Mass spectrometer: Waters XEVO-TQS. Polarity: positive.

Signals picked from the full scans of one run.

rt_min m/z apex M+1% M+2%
1.83 458.943 1.0e8 - -
1.83 459.391 1.0e8 - -
1.83 459.263 1.0e8 - -
1.83 459.007 1.0e8 - -
1.83 459.455 1.0e8 - -
1.83 459.327 1.0e8 - -
1.83 459.071 9.9e7 - -
1.83 459.519 9.8e7 - -
1.83 459.583 8.7e7 - -
1.83 487.045 8.2e7 - -
1.83 487.429 8.1e7 - -
1.83 486.981 8.0e7 - -
1.83 487.493 7.6e7 - -
1.83 459.647 6.9e7 - -
1.83 459.711 5.6e7 - -
1.83 457.727 4.5e7 - -
1.83 737.257 4.1e7 - -
1.87 182.007 3.7e7 - -
1.87 182.199 3.5e7 - -
1.87 182.071 3.5e7 - -
1.87 182.135 3.5e7 - -
1.87 181.879 3.5e7 - -
1.87 181.943 3.3e7 - -
1.87 181.815 3.0e7 - -
1.87 182.391 3.0e7 - -
1.88 182.327 3.2e7 - -
1.92 361.770 1.2e8 - -
1.92 361.834 8.8e7 - -
1.92 361.898 8.4e7 - -
1.92 362.218 7.7e7 - -
1.92 362.154 7.6e7 - -
1.92 362.410 7.4e7 - -
1.92 362.282 7.4e7 - -
1.92 362.090 7.4e7 - -
1.92 362.346 7.3e7 - -
1.92 361.962 7.2e7 - -
1.92 362.026 7.1e7 - -
1.92 362.474 7.0e7 - -
1.92 362.538 6.5e7 - -
1.92 362.602 5.0e7 - -
1.92 362.666 3.5e7 - -
1.94 240.074 4.0e7 - -
1.94 240.330 3.8e7 - -
1.94 240.138 3.8e7 - -
1.94 240.202 3.5e7 - -
1.94 240.394 3.5e7 - -
1.94 240.010 3.5e7 - -
1.94 240.266 3.4e7 - -
1.96 334.692 3.7e7 - -
1.96 239.946 3.1e7 - -
1.98 303.644 7.5e7 - -
1.98 334.628 5.7e7 - -
2.00 305.564 5.9e7 - -
2.00 305.628 3.9e7 - -
2.00 359.594 3.1e7 - -
2.02 182.263 3.4e7 - -
2.23 716.070 3.0e7 - -
2.27 182.327 3.3e7 - -
2.27 181.815 3.1e7 - -
2.28 182.263 3.5e7 - -
2.28 182.199 3.4e7 - -
2.30 182.071 3.4e7 - -
2.30 182.391 3.2e7 - -
2.32 144.683 6.0e7 - -
2.32 144.619 5.5e7 - -
2.32 144.491 4.4e7 - -
2.32 181.879 3.3e7 - -
2.34 144.555 5.3e7 - -
2.34 145.195 5.2e7 - -
2.34 145.259 4.3e7 - -
2.34 181.943 3.8e7 - -
2.34 182.135 3.3e7 - -
2.36 182.007 3.4e7 - -
2.44 733.672 2.9e7 - -
2.57 832.178 3.5e7 - -
2.59 832.242 3.2e7 - -
2.82 716.070 4.2e7 - -
2.82 716.134 4.2e7 - -
2.82 716.198 3.6e7 - -
2.82 716.262 3.2e7 - -
2.89 716.326 3.1e7 - -
2.95 832.114 3.6e7 - -
3.03 832.818 3.3e7 - -
3.07 833.074 3.2e7 - -
3.10 831.922 3.8e7 - -
3.10 692.323 3.6e7 - -
3.10 832.690 3.3e7 - -
3.12 698.980 3.8e7 - -
3.12 698.724 3.7e7 - -
3.12 831.794 3.7e7 - -
3.12 699.044 3.7e7 - -
3.12 698.852 3.7e7 - -
3.12 698.788 3.6e7 - -
3.12 698.596 3.2e7 - -
3.14 733.800 5.7e7 - -
3.14 733.928 5.5e7 - -
3.14 733.992 5.0e7 - -
3.14 535.565 4.2e7 - -
3.14 698.916 3.8e7 - -
3.14 833.010 3.4e7 - -
3.14 832.946 3.4e7 - -
3.16 750.762 1.3e8 - -
3.16 750.826 1.3e8 - -
3.16 750.954 1.3e8 - -
3.16 750.890 1.3e8 - -
3.16 750.698 1.3e8 - -
3.16 751.018 1.3e8 - -
3.16 751.082 1.3e8 - -
3.16 751.146 1.3e8 - -
3.16 750.634 1.3e8 - -
3.16 751.210 1.3e8 - -
3.16 751.274 1.1e8 - -
3.16 750.570 1.1e8 - -
3.16 751.338 9.8e7 - -
3.16 750.506 9.6e7 - -
3.16 751.402 9.1e7 - -
3.16 751.530 8.5e7 - -
3.16 751.466 8.4e7 - -
3.16 751.722 8.0e7 - -
3.16 751.786 7.8e7 - -
3.16 751.658 7.7e7 - -
3.16 751.914 7.7e7 - -
3.16 752.042 7.5e7 - -
3.16 752.106 7.5e7 - -
3.16 751.978 7.4e7 - -
3.16 751.850 7.3e7 - -
3.16 751.594 7.2e7 - -
3.16 750.442 6.9e7 - -
3.16 752.170 6.9e7 - -
3.16 752.234 6.5e7 - -
3.16 752.298 5.3e7 - -
3.16 612.313 4.1e7 - -
3.16 408.949 4.0e7 - -
3.16 408.821 3.8e7 - -
3.16 698.660 3.7e7 - -
3.16 760.171 3.5e7 - -
3.16 831.666 3.4e7 - -
3.16 699.108 3.4e7 - -
3.16 408.693 3.1e7 - -
3.18 536.013 5.5e7 - -
3.18 535.821 5.3e7 - -
3.18 535.757 5.3e7 - -
3.18 536.205 5.2e7 - -
3.18 536.269 4.8e7 - -
3.18 409.205 4.1e7 - -
3.18 409.269 4.0e7 - -
3.18 536.333 3.8e7 - -
3.18 831.730 3.8e7 - -
3.18 612.377 3.6e7 - -
3.18 536.397 3.4e7 - -
3.18 686.435 3.2e7 - -
3.18 612.441 3.2e7 - -
3.20 535.693 5.3e7 - -
3.20 536.077 5.3e7 - -
3.20 409.077 4.2e7 - -
3.20 409.013 4.1e7 - -
3.22 738.281 5.2e7 - -
3.22 535.629 4.8e7 - -
3.22 303.644 4.4e7 - -
3.22 408.885 4.0e7 - -
3.22 831.858 3.8e7 - -
3.22 535.501 3.6e7 - -
3.22 408.757 3.5e7 - -
3.22 760.235 3.2e7 - -
3.24 737.833 7.8e7 - -
3.24 737.705 7.4e7 - -
3.24 737.961 7.3e7 - -
3.24 737.897 7.1e7 - -
3.24 738.025 7.1e7 - -
3.24 737.769 7.0e7 - -
3.24 733.480 6.9e7 - -
3.24 737.513 6.8e7 - -
3.24 737.577 6.7e7 - -
3.24 737.641 6.5e7 - -
3.24 738.153 6.5e7 - -
3.24 736.873 6.3e7 - -
3.24 733.544 6.2e7 - -
3.24 738.217 6.1e7 - -
3.24 736.809 6.1e7 - -
3.24 737.001 6.1e7 - -
3.24 737.065 6.0e7 - -
3.24 733.672 6.0e7 - -
3.24 733.608 6.0e7 - -
3.24 737.193 5.9e7 - -
3.24 733.736 5.7e7 - -
3.24 736.745 5.6e7 - -
3.24 736.617 5.6e7 - -
3.24 736.680 5.4e7 - -
3.24 734.056 5.0e7 - -
3.24 737.257 5.0e7 - -
3.24 737.321 4.7e7 - -
3.24 734.120 4.5e7 - -
3.24 409.141 4.2e7 - -
3.24 738.409 4.1e7 - -
3.24 738.473 3.9e7 - -
3.24 409.333 3.9e7 - -
3.24 736.488 3.8e7 - -
3.24 759.275 3.8e7 - -
3.24 409.397 3.6e7 - -
3.24 832.754 3.5e7 - -
